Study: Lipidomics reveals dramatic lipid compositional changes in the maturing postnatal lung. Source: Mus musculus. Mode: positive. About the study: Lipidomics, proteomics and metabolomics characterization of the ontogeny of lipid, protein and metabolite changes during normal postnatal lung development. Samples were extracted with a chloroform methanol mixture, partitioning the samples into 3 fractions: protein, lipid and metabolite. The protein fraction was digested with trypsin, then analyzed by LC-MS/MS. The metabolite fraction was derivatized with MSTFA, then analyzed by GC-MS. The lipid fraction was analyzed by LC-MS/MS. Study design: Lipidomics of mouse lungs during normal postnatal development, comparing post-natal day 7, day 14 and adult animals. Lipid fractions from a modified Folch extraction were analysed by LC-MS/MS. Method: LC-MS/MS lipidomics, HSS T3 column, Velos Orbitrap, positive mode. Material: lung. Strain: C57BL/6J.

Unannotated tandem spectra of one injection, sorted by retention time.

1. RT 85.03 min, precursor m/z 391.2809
148.9733/1000 279.0590/938 113.0669/305 166.9812/214 261.1548/174 373.2331/116 374.2515/51 333.2167/33
331.2075/31 355.1872/21

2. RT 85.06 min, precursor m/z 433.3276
98.9836/1000 149.0222/235 210.9487/49 208.9512/45 166.0615/25 433.3274/23

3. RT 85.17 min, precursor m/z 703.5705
183.9562/1000 685.5454/296 365.2484/116 364.2286/107 340.2531/54 686.5521/51 643.5559/42 339.2910/26
615.7205/21

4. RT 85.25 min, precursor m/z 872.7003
183.9857/1000 855.6250/762 599.5259/353 575.5043/312 551.5952/175 577.6063/120 573.4594/94 601.5717/62
837.7886/60 856.4180/54 184.9887/45 549.5664/43 608.6178/38 687.5934/37

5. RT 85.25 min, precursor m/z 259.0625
259.0634/1000 217.0163/111 114.9130/63 156.9595/60 202.1576/32 216.1481/19 202.1322/13 175.1099/12
242.1891/10 241.1560/10 116.9678/9 200.1413/9 216.1737/9 199.1219/8

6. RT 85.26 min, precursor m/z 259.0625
241.1311/1000 217.0446/602 199.0388/542 202.1956/506 242.1534/445 201.0811/350 123.0757/306 161.1660/249
227.1617/245 169.8246/238 163.1361/162 231.0848/152 214.7722/146 189.0992/138

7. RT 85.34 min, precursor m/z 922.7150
577.5305/1000 837.6837/799 905.7545/773 649.4867/302 575.5817/213 601.6224/159 623.5997/127 625.5770/119
863.8223/87 887.7668/56 904.5734/55 313.2722/51 576.6055/51 311.2935/49

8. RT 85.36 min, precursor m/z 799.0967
739.4078/1000 184.0546/586 657.6251/462 755.4846/442 781.8738/389 740.5975/295 781.1340/269 756.5878/211
658.6119/206 543.4514/182 741.4425/175 524.4519/152 525.5542/149 780.3385/128

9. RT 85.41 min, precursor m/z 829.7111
184.0179/1000 811.7257/387 770.5321/161 771.5759/117 688.7258/60 812.5986/45 573.6412/38 769.8644/38
641.5787/23 185.1701/21

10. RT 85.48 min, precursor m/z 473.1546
195.0346/1000 237.0813/367 417.2158/299 116.9672/203 361.1539/160 103.0747/107 305.0907/30 267.1197/30
134.9777/29 313.1622/27 197.0765/24 325.1569/23 167.1519/23 195.1009/22

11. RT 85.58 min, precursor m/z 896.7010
879.7614/1000 551.5359/805 183.9805/485 837.6753/364 623.5732/282 599.5717/273 811.7485/261 575.5540/226
878.9155/145 838.6792/130 597.4690/125 577.4677/99 713.5364/98 601.6991/84

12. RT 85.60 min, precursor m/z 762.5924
184.0062/1000 663.5013/412 621.5106/109 744.6588/94 719.6262/84 184.9960/83 745.7457/45 607.3593/37
702.4420/37 505.2098/30 186.0031/29 617.3751/27 720.5713/26 622.4938/25

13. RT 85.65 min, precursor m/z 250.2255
138.0682/1000 178.1559/542 190.0995/422 193.1238/395 179.2107/355 153.1379/227 232.1547/192 140.0868/141
233.2172/107 192.1690/77 208.1731/47 191.1063/40 193.9960/30 111.1267/26

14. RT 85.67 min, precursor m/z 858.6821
184.0028/1000 799.6147/392 840.5902/166 798.6309/110 602.4382/93 800.7277/92 717.7440/88 841.5815/58
196.1789/55 594.5353/53 675.5314/38 560.1968/36 563.2769/30 568.9307/28

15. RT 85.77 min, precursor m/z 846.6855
184.0390/1000 829.7953/505 601.6925/343 573.5154/337 549.5403/301 575.5900/214 547.4982/186 828.7357/151
811.7072/141 551.6182/132 185.0479/119 787.6434/103 705.6460/77 661.7421/70

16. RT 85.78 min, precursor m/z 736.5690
184.0721/1000 185.0756/260 186.0764/110

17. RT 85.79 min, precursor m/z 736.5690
183.9800/1000 185.0473/361 718.6196/167 519.5446/133 701.6300/126 186.0423/125 439.4525/101 663.5011/91
719.6816/81 678.6212/40 437.3816/37 632.6735/35 491.6788/34 552.6378/29

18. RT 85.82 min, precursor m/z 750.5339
364.2421/1000 387.2778/359 390.2491/301 732.5592/289 609.5256/177 626.6444/118 365.4105/81 361.3191/77
366.1891/49 707.6066/42 386.3578/40 392.1525/23 610.2988/23 512.5762/21

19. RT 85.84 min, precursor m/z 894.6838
835.6501/1000 711.6249/180 877.7755/128 836.6399/110 809.7334/92 549.5179/86 184.0328/86 834.8807/41
876.7396/35 599.5922/32 623.4771/27 810.6130/23 573.5420/22 575.4525/21

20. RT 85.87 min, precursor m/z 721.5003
183.9785/1000 703.7466/584 597.5731/427 661.7065/226 663.5698/218 645.6061/186 185.0064/154 537.4670/129
475.4982/128 633.4290/124 703.1344/119 627.5446/117 469.4078/114 465.3754/104

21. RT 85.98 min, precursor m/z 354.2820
103.0355/1000 175.0834/666 337.1894/332 266.9413/69 336.3339/60

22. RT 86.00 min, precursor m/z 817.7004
184.0012/1000 799.6967/272 184.9922/153 800.6549/79 677.5673/70 185.9635/59 775.6541/52 757.6188/41
676.6356/41 774.6624/39 758.6310/32 759.5858/30 600.5245/26

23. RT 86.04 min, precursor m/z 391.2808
279.0612/1000 148.9410/913 113.0415/327 167.0192/222 260.9879/211 373.3461/117 374.2938/59 333.1785/42
331.2711/34

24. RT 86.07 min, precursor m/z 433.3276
98.9837/1000 149.0223/227 210.9487/56 208.9516/42

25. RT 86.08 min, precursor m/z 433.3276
289.0528/1000 275.0889/869 320.8932/667 322.8454/634 141.0728/632 127.0544/507 307.1440/267 85.1132/254
293.1315/242 415.3222/227 99.1267/181 148.9373/153 318.9810/125 210.8968/123

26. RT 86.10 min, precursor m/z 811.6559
184.0077/1000 752.6260/569 793.7200/255 753.6351/184 751.4692/86 628.5699/66 538.5298/52 618.0182/48
726.6487/44 537.5372/35 185.0997/32 754.7076/27 670.8053/24 794.8340/24

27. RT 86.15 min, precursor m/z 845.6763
183.9873/1000 827.7142/211 185.0753/169 828.7861/127 704.7379/42 523.5999/40 786.6042/39 785.7723/37
660.6980/28 513.2177/27 572.4748/25 771.5868/24 783.8082/23 524.5557/21

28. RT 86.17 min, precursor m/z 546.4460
529.3925/1000 447.3202/923 528.3630/771 488.3632/296 530.5391/132 487.7287/99 489.2369/91 511.3546/91
370.1629/77 502.2263/76 423.2714/72 470.3607/69 169.0282/68 255.2060/65

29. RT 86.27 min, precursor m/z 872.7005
184.0180/1000 855.7440/585 599.6254/256 575.5544/218 551.5731/105 573.5632/95 184.9242/61 577.5657/56
854.7299/52 837.8298/47 601.4967/45 627.6290/28 608.5067/21

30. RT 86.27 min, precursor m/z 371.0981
195.0346/1000 285.0077/327 116.9673/196 355.0674/186 310.9947/74 268.9478/69 329.0048/55 159.0138/26
192.8959/25 353.0422/25 149.0439/21 118.9829/20

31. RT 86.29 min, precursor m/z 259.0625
241.2667/1000 242.1868/360 199.0457/321 217.1231/252 202.2317/220 227.0851/214 201.0832/207 185.1989/196
200.1159/167 230.0909/166 225.0938/163 187.2331/146 203.0720/145 169.9256/142

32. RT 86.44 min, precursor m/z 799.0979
739.5634/1000 183.9911/831 781.6954/814 657.6218/715 755.4614/652 740.5770/578 780.6677/501 658.7168/408
756.6298/236 571.6055/231 741.6362/215 411.0296/174 524.5702/158 525.4700/148

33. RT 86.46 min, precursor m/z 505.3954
487.4306/1000 488.4116/368 445.3826/182 447.4238/134 470.2857/130 417.3661/87 429.2326/85 461.3829/79
448.3813/72 363.3632/69 239.2150/66 195.1855/65 337.3566/58 343.2869/55

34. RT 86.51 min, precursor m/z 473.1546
195.0345/1000 237.0812/367 417.2161/225 116.9672/171 361.1536/126 103.0748/108 325.1595/41 341.1566/33
209.0749/28 305.0914/23 100.1121/23 167.1527/22 399.1982/22 195.1000/22

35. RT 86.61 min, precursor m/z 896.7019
879.7599/1000 551.4976/892 837.6649/444 184.0056/392 623.5753/355 575.5843/345 599.5098/298 811.6718/257
836.7220/166 838.7480/157 878.6672/115 597.4922/91 713.7007/90 601.6060/87

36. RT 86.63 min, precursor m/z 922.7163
837.6511/1000 577.5013/710 905.6722/688 649.5137/229 625.5205/131 623.4834/127 575.5916/121 601.5475/95
863.6005/90 313.2892/55 311.0534/50 576.5948/39 887.6244/38 864.7710/37

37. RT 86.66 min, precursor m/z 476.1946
100.1114/1000 221.0823/708 149.0438/620 417.8524/600 225.0405/581 239.0924/544 299.0586/370 358.8420/299
281.0476/196 295.1006/176 369.1243/174 300.9109/167 123.0789/146 101.0318/135

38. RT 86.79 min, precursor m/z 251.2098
154.0527/1000 233.1864/579 194.1078/495 191.0912/461 234.1190/346 193.1195/292 179.1694/272 139.1254/193
192.0670/188 153.1586/144 138.1342/129 223.1002/120 180.1555/118 195.0707/101

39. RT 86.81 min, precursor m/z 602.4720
584.4427/1000 585.5175/558 559.6273/225 566.5473/220 543.3798/192 556.2735/189 544.4056/168 517.3087/162
542.2939/158 586.4001/138 156.1131/129 568.3994/127 545.4178/118 414.1605/116

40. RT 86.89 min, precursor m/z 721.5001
184.0077/1000 703.6376/488 661.5762/344 537.5130/320 597.6003/280 580.6465/165 185.0237/162 633.4716/148
627.5738/138 606.8119/122 647.4852/119 663.4524/105 607.6769/100 623.5593/99

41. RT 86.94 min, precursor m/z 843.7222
183.9842/1000 825.7710/297 758.6381/57 784.6167/41 185.0085/28 826.6925/27

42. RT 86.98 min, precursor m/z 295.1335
225.0409/1000 207.0988/124 277.1890/98 238.2192/97 278.2507/93 253.1012/89 200.9924/70 98.0957/68
235.1803/67 262.9369/64 281.9553/64 161.1792/60 254.0743/58 135.1170/56

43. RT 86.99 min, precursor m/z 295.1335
277.1765/1000 237.0690/982 206.9678/839 235.1619/344 278.1935/268 252.2833/156 238.2531/155 222.1748/149
236.2275/137 223.1660/123 259.2139/92 123.1390/92 253.0872/89 251.2077/82

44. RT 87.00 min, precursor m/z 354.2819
103.0417/1000 175.0359/621 337.1970/314 266.9233/58 336.1651/56

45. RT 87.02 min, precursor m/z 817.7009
183.9875/1000 799.7526/273 184.9863/141 800.6613/78 186.0815/52 759.6010/45 676.7461/44 775.5416/43
677.6555/37 774.6008/34 757.7167/26 758.6199/26

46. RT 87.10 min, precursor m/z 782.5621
723.4962/1000 184.0061/455 724.5372/151 599.5309/150 641.7071/70 764.7389/40 523.5713/37 509.5474/35
537.5125/32 393.3775/22 765.7229/21

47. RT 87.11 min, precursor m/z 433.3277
98.9837/1000 210.9486/244 149.0224/205 208.9516/154 320.9167/29 322.9124/24 212.9460/24

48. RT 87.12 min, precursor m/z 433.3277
289.0274/1000 320.8839/846 275.0223/801 141.0153/528 127.0523/477 322.8904/468 415.3759/371 293.0926/300
307.1324/244 99.0268/140 149.0468/138 416.2422/119 373.0817/113 375.2845/90

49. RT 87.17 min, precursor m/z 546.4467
447.3309/1000 529.4060/997 528.3966/994 488.2747/264 486.3230/181 510.5211/166 530.3262/159 489.2592/141
156.0909/102 487.3205/90 460.8043/88 429.2747/80 347.3824/80 237.1623/78

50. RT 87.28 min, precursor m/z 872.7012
184.0260/1000 855.7601/486 575.5964/240 599.5804/219 551.6241/156 573.6143/77 577.5461/55 601.5596/53
854.6152/46 608.5435/36 184.9582/33 837.9304/32 813.7028/22 687.7587/21

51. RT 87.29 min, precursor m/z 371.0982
195.0346/1000 285.0078/317 355.0674/210 116.9672/192 268.9484/71 310.9945/69 329.0048/63 353.0430/27
149.0439/25 299.0598/24 192.8961/23 118.9830/21

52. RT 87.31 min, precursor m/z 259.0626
241.1219/1000 242.1311/365 151.0893/152 203.1783/150 225.1129/146 185.1286/127 217.0941/126 250.1906/123
224.1275/109 231.2445/101 199.9845/100 209.0725/83 189.2069/82 244.2358/81

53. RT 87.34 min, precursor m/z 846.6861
183.9955/1000 829.8076/294 573.4919/257 549.5096/245 601.5632/232 547.5163/211 787.5997/193 828.8494/152
184.9989/121 811.8063/104 575.5585/98 551.6611/66 786.6075/59 186.1725/43

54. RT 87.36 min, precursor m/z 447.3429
289.1320/1000 141.0772/714 307.2389/329 85.1027/196 99.1038/161 288.3583/98 431.1450/61 149.0042/58
429.2985/38 166.9975/20

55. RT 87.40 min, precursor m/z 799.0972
781.6508/1000 739.6027/811 184.0476/682 657.6627/486 755.5713/440 740.6019/380 658.6234/315 780.5829/277
741.7585/163 525.4773/148 675.5952/137 543.4567/132 756.5444/125 714.4547/123

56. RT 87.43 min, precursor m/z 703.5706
184.0020/1000 685.6079/220 364.3339/155 365.3570/99 686.5831/68 643.6302/55 645.4968/36 339.3092/36
340.3533/35 667.6263/24 605.5244/23 615.7177/23

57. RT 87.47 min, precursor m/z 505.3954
487.3707/1000 488.2875/445 445.4807/240 447.3226/231 276.2083/100 429.2732/96 459.3932/80 375.2848/77
431.2040/75 239.2344/74 448.4205/67 313.2289/64 367.1476/63 444.8309/62

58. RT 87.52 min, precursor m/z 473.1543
195.0348/1000 237.0815/378 417.2169/232 116.9673/190 361.1535/137 103.0747/118 167.1524/33 267.1200/29
100.1116/23 181.0814/22 325.1601/22 209.0746/21

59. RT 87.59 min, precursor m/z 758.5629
183.9770/1000 699.5302/234 503.1360/129 281.0552/108 740.5991/103 429.1444/59 698.6025/58 575.4021/49
617.6494/41 700.5271/37 504.1185/35 741.5110/31 341.0995/26 576.2454/21

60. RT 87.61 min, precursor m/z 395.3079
377.2546/1000 335.2823/291 378.2298/213 337.2021/148 338.2065/119 359.3493/119 336.2547/84 223.0609/83
153.0977/65 281.1546/64 295.2774/63 367.2905/62 353.3127/62 321.2678/59
